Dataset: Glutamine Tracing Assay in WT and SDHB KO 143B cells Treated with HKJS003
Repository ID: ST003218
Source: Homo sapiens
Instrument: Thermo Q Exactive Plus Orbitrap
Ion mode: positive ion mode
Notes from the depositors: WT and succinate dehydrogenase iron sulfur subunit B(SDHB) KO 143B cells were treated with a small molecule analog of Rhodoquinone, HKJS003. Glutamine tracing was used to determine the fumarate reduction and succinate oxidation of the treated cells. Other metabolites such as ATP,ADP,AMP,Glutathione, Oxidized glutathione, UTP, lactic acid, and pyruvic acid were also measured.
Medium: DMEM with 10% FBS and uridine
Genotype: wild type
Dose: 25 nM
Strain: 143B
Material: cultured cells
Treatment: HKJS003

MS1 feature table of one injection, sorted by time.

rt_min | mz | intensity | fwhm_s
11.29 | 118.091 | 4.7e4 | 16
11.29 | 221.075 | 4.7e4 | 203
11.29 | 103.006 | 2.9e4 | 38
11.32 | 259.190 | 4.0e4 | 84
11.32 | 127.123 | 3.4e4 | 26
11.32 | 164.070 | 3.0e4 | 19
11.32 | 196.133 | 3.0e4 | 68
11.34 | 708.512 | 1.0e5 | 9
11.34 | 91.055 | 6.4e4 | 14
11.34 | 208.133 | 4.3e4 | 80
11.34 | 198.149 | 3.1e4 | 44
11.37 | 429.279 | 3.6e4 | 22
11.37 | 240.143 | 3.4e4 | 30
11.37 | 196.170 | 2.6e4 | 14
11.39 | 104.071 | 3.2e5 | 178
11.39 | 362.045 | 3.0e4 | 29
11.41 | 177.087 | 4.2e4 | 16
11.41 | 134.095 | 3.2e4 | 10
11.41 | 167.082 | 3.1e4 | 30
11.41 | 336.087 | 3.1e4 | 13
11.41 | 149.082 | 2.8e4 | 22
11.41 | 186.185 | 2.4e4 | 16
11.44 | 115.087 | 2.6e5 | 25
11.44 | 379.048 | 5.0e4 | 41
11.44 | 117.068 | 3.6e4 | 17
11.44 | 400.245 | 2.8e4 | 20
11.44 | 188.176 | 2.8e4 | 10
11.46 | 236.957 | 5.6e4 | 93
11.46 | 400.031 | 4.3e4 | 39
11.46 | 143.118 | 4.0e4 | 51
11.46 | 166.098 | 2.7e4 | 6
11.49 | 394.017 | 1.2e5 | 42
11.49 | 108.057 | 3.4e4 | 13
11.49 | 111.081 | 2.6e4 | 17
11.51 | 378.049 | 1.6e5 | 46
11.51 | 346.077 | 3.9e4 | 49
11.51 | 133.105 | 3.5e4 | 20
11.54 | 374.030 | 7.5e4 | 38
11.54 | 375.045 | 4.8e4 | 39
11.54 | 424.102 | 3.9e4 | 10
11.54 | 102.055 | 3.5e4 | 58
11.54 | 223.075 | 3.2e4 | 12
11.54 | 435.980 | 3.1e4 | 13
11.56 | 373.032 | 7.2e4 | 42
11.56 | 117.111 | 3.3e4 | 25
11.56 | 344.228 | 2.3e4 | 9
11.58 | 409.024 | 8.4e4 | 38
11.58 | 210.113 | 2.7e4 | 20
11.58 | 217.950 | 2.3e4 | 7
11.61 | 272.186 | 3.2e4 | 55
11.61 | 415.999 | 3.0e4 | 17
11.61 | 221.017 | 2.8e4 | 23
11.61 | 313.176 | 2.7e4 | 23
11.61 | 222.149 | 2.6e4 | 12
11.63 | 369.250 | 3.4e5 | 22
11.63 | 377.052 | 2.4e5 | 44
11.63 | 399.034 | 7.5e4 | 42
11.63 | 213.185 | 2.6e4 | 9
11.63 | 185.184 | 2.6e4 | 15
11.63 | 129.055 | 2.4e4 | 7
11.66 | 358.234 | 2.7e4 | 12
11.68 | 410.021 | 5.9e4 | 20
11.68 | 189.135 | 4.2e4 | 17
11.68 | 425.990 | 3.3e4 | 17
11.68 | 216.123 | 3.1e4 | 25
11.68 | 239.164 | 2.2e4 | 12
11.71 | 130.164 | 5.9e4 | 19
11.71 | 118.091 | 4.1e4 | 13
11.71 | 211.133 | 3.6e4 | 128
11.71 | 117.111 | 3.3e4 | 42
11.71 | 100.040 | 3.3e4 | 26
11.73 | 185.129 | 1.3e5 | 26
11.73 | 404.008 | 1.1e5 | 44
11.73 | 130.164 | 7.0e4 | 33
11.73 | 118.091 | 4.7e4 | 17
11.73 | 183.111 | 4.0e4 | 13
11.73 | 193.123 | 3.8e4 | 101
11.73 | 214.180 | 3.6e4 | 68
11.73 | 311.295 | 2.8e4 | 9
11.73 | 127.123 | 2.7e4 | 25
11.75 | 163.033 | 3.5e4 | 52
11.75 | 106.087 | 3.0e4 | 54
11.75 | 150.078 | 3.0e4 | 35
11.75 | 74.089 | 2.7e4 | 7
11.75 | 197.117 | 2.6e4 | 15
11.78 | 370.253 | 5.9e4 | 23
11.78 | 170.154 | 3.4e4 | 12
11.78 | 163.098 | 3.1e4 | 22
11.78 | 239.201 | 3.0e4 | 22
11.78 | 536.374 | 2.9e4 | 13
11.78 | 89.073 | 2.9e4 | 13
11.80 | 114.055 | 3.3e4 | 58
11.80 | 111.081 | 3.1e4 | 7
11.80 | 198.113 | 3.0e4 | 13
11.80 | 225.149 | 2.8e4 | 9
11.83 | 229.236 | 2.8e4 | 20
11.85 | 598.068 | 6.8e4 | 9
11.85 | 603.025 | 5.2e4 | 12
11.85 | 200.128 | 4.5e4 | 96
11.85 | 166.117 | 3.2e4 | 58
